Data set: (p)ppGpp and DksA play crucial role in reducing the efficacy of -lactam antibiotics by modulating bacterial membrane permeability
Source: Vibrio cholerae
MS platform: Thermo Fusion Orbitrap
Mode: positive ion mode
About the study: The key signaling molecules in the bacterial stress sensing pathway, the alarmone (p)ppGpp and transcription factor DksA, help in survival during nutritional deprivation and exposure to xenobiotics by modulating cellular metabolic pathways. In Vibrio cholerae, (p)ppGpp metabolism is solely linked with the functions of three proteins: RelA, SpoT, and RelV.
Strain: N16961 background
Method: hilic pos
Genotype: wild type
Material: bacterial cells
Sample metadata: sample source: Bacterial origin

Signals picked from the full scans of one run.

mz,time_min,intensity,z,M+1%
309.2467,1.61,7.6e3,-,-
690.3798,1.61,7.6e3,-,-
320.2878,1.61,7.0e3,-,-
114.0663,1.61,6.9e3,-,-
338.6880,1.64,7.2e4,-,-
186.8283,1.64,4.9e4,-,-
246.7840,1.64,4.6e4,-,-
322.7140,1.64,3.8e4,-,-
408.6261,1.64,3.3e4,-,-
79.9898,1.64,2.9e4,-,-
437.6423,1.64,2.4e4,-,-
361.7124,1.64,2.3e4,-,-
536.1655,1.64,2.2e4,-,-
439.6397,1.64,1.8e4,-,-
421.6682,1.64,1.6e4,-,-
365.7075,1.64,1.6e4,-,-
271.8060,1.64,1.5e4,-,-
324.7115,1.64,1.4e4,-,-
380.6724,1.64,1.3e4,-,-
721.5065,1.64,1.2e4,-,-
207.1591,1.64,1.0e4,-,-
480.2805,1.64,8.7e3,-,-
276.2535,1.64,8.6e3,-,-
992.1016,1.64,8.6e3,-,-
903.4290,1.64,8.4e3,-,-
141.9128,1.64,8.0e3,-,-
564.3382,1.64,7.2e3,-,-
337.3144,1.64,7.2e3,-,-
485.2577,1.67,1.4e4,-,-
430.2436,1.67,1.2e4,-,-
297.2401,1.67,9.9e3,-,-
906.3872,1.67,9.1e3,-,-
80.0207,1.67,8.7e3,-,-
269.0996,1.67,8.5e3,-,-
880.5023,1.67,8.4e3,-,-
901.4314,1.67,8.4e3,-,-
144.1383,1.67,8.4e3,-,-
534.2911,1.67,7.9e3,-,-
502.2437,1.67,7.9e3,-,-
381.2174,1.67,7.1e3,-,-
436.2543,1.67,6.4e3,-,-
95.0605,1.67,6.1e3,-,-
374.3630,1.70,7.4e4,1,25
796.7845,1.70,6.1e4,-,-
798.7817,1.70,5.0e4,-,-
817.7139,1.70,4.6e4,-,-
794.7876,1.70,4.1e4,-,-
819.7112,1.70,3.9e4,-,-
840.6405,1.70,3.3e4,-,-
815.7168,1.70,3.1e4,-,-
838.6438,1.70,3.0e4,-,-
801.7401,1.70,2.9e4,-,-
836.6463,1.70,2.5e4,-,-
821.7086,1.70,2.5e4,-,-
842.6376,1.70,2.2e4,-,-
859.5730,1.70,2.0e4,-,-
861.5698,1.70,1.7e4,-,-
843.5984,1.70,1.7e4,-,-
882.4989,1.70,1.4e4,-,-
857.5754,1.70,1.3e4,-,-
169.1336,1.70,9.3e3,-,-
112.0507,1.70,9.0e3,-,-
775.8551,1.73,8.6e4,-,-
346.3316,1.73,7.5e4,1,19
777.8524,1.73,7.5e4,-,-
758.9200,1.73,6.8e4,-,-
773.8579,1.73,6.7e4,-,-
349.0546,1.73,6.3e4,-,-
122.0813,1.73,5.9e4,-,-
750.9316,1.73,5.6e4,-,-
779.8494,1.73,4.6e4,-,-
800.7790,1.73,3.3e4,-,-
760.9172,1.73,3.2e4,-,-
335.2541,1.73,2.7e4,-,-
738.9517,1.73,2.1e4,-,-
285.0983,1.73,1.8e4,-,-
748.9347,1.73,1.7e4,-,-
740.9488,1.73,1.6e4,-,-
342.3732,1.73,1.1e4,-,-
215.1254,1.73,1.1e4,-,-
202.1802,1.73,9.9e3,-,-
176.0377,1.73,8.6e3,-,-
448.2543,1.73,8.2e3,-,-
132.0656,1.73,7.8e3,-,-
235.1905,1.73,7.8e3,-,-
113.0711,1.73,7.0e3,-,-
732.9961,1.76,2.5e4,-,-
572.9896,1.76,2.0e4,-,-
574.9867,1.76,1.7e4,-,-
573.9883,1.76,1.6e4,-,-
94.0323,1.76,1.6e4,-,-
127.0503,1.76,1.4e4,-,-
288.2898,1.76,1.4e4,-,-
571.9913,1.76,1.4e4,-,-
154.0863,1.76,1.3e4,-,-
736.9548,1.76,1.3e4,-,-
314.3419,1.76,1.2e4,-,-
730.9988,1.76,1.1e4,-,-
120.0656,1.76,9.8e3,-,-
894.0049,1.76,8.9e3,-,-
104.0707,1.76,8.4e3,-,-
343.2957,1.79,1.3e4,-,-
275.4851,1.79,1.0e4,-,-
127.0867,1.79,6.6e3,-,-
312.0960,1.82,1.3e4,-,-
358.9800,1.84,8.5e4,-,-
150.0550,1.84,7.6e4,1,11
286.3105,1.84,2.1e4,-,-
156.9840,1.84,1.7e4,-,-
251.1503,1.84,1.5e4,-,-
727.5257,1.84,8.8e3,-,-
260.2585,1.84,7.3e3,-,-
188.1281,1.84,6.7e3,-,-
561.5266,1.87,3.2e4,-,-
714.0296,1.87,1.4e4,-,-
881.5430,1.87,1.3e4,-,-
170.0812,1.90,1.4e4,-,-
519.9866,1.90,8.8e3,-,-
481.0232,1.90,6.9e3,-,-
517.9898,1.90,6.4e3,-,-
728.0052,1.93,4.1e4,-,-
722.5330,1.93,2.8e4,-,-
264.1078,1.93,1.8e4,-,-
307.9736,1.93,1.7e4,-,-
148.0969,1.93,1.6e4,-,-
722.0163,1.93,1.1e4,-,-
494.3243,1.93,9.0e3,-,-
429.0185,1.93,8.3e3,-,-
375.0167,1.93,7.1e3,-,-
250.9762,1.93,7.0e3,-,-
360.9772,1.96,5.5e4,-,-
884.5383,1.96,2.7e4,1,75
147.0765,1.96,1.6e4,-,-
411.9830,1.96,9.6e3,-,-
521.9839,1.96,8.8e3,-,-
252.9732,1.96,8.4e3,-,-
309.9707,1.96,7.2e3,-,-
618.5237,1.96,6.7e3,-,-
139.0503,1.99,5.2e4,-,-
262.2377,1.99,5.1e4,1,15
121.0397,1.99,3.0e4,-,-
724.5299,1.99,2.7e4,-,-
741.9844,1.99,2.7e4,-,-
883.5400,1.99,2.5e4,-,-
718.0221,1.99,2.3e4,-,-
482.3243,1.99,2.2e4,-,-
980.0805,1.99,2.1e4,-,-
560.5280,1.99,2.0e4,-,-
983.0758,1.99,1.2e4,-,-
720.5357,1.99,1.2e4,-,-
518.2645,1.99,1.2e4,-,-
617.5254,1.99,1.0e4,-,-
483.0201,1.99,8.6e3,-,-
413.9801,1.99,8.6e3,-,-
625.9935,1.99,7.8e3,-,-
678.9965,1.99,7.1e3,-,-
163.1230,1.99,7.1e3,-,-
563.5235,2.02,4.6e4,-,-
870.0798,2.02,3.6e4,-,-
723.5318,2.02,3.2e4,-,-
725.5287,2.02,2.1e4,-,-
720.0189,2.02,2.1e4,-,-
554.5555,2.02,1.7e4,-,-
551.5602,2.02,1.7e4,-,-
875.5715,2.02,1.4e4,1,76
873.5749,2.02,1.4e4,-,-
108.9931,2.02,1.2e4,-,-
888.5325,2.02,9.4e3,-,-
567.5180,2.02,7.4e3,-,-
351.5105,2.02,6.5e3,-,-
719.5393,2.02,6.4e3,-,-
871.0780,2.05,5.6e4,-,-
356.9826,2.05,2.2e4,-,-
616.5271,2.05,9.5e3,-,-
482.0218,2.05,8.8e3,-,-
161.0921,2.05,8.4e3,-,-
376.0152,2.05,7.7e3,-,-
680.9937,2.05,7.5e3,-,-
347.5165,2.05,7.5e3,-,-
876.0706,2.08,7.4e4,1,58
102.1279,2.08,3.6e4,-,-
565.5207,2.08,2.7e4,-,-
246.0973,2.08,2.4e4,-,-
492.2488,2.08,2.4e4,-,-
716.0255,2.08,2.2e4,-,-
303.9793,2.08,1.8e4,-,-
349.5136,2.08,1.3e4,-,-
249.0704,2.08,1.0e4,-,-
887.5340,2.08,9.8e3,-,-
484.0188,2.08,9.1e3,-,-
490.2332,2.08,9.1e3,-,-
743.9821,2.08,8.4e3,-,-
430.0171,2.08,8.3e3,-,-
870.5788,2.08,7.5e3,-,-
363.5534,2.11,2.3e4,-,-
362.9739,2.11,2.2e4,-,-
553.5573,2.11,2.2e4,-,-
721.5342,2.11,2.1e4,-,-
869.0808,2.11,2.0e4,-,-
714.5635,2.11,1.8e4,-,-
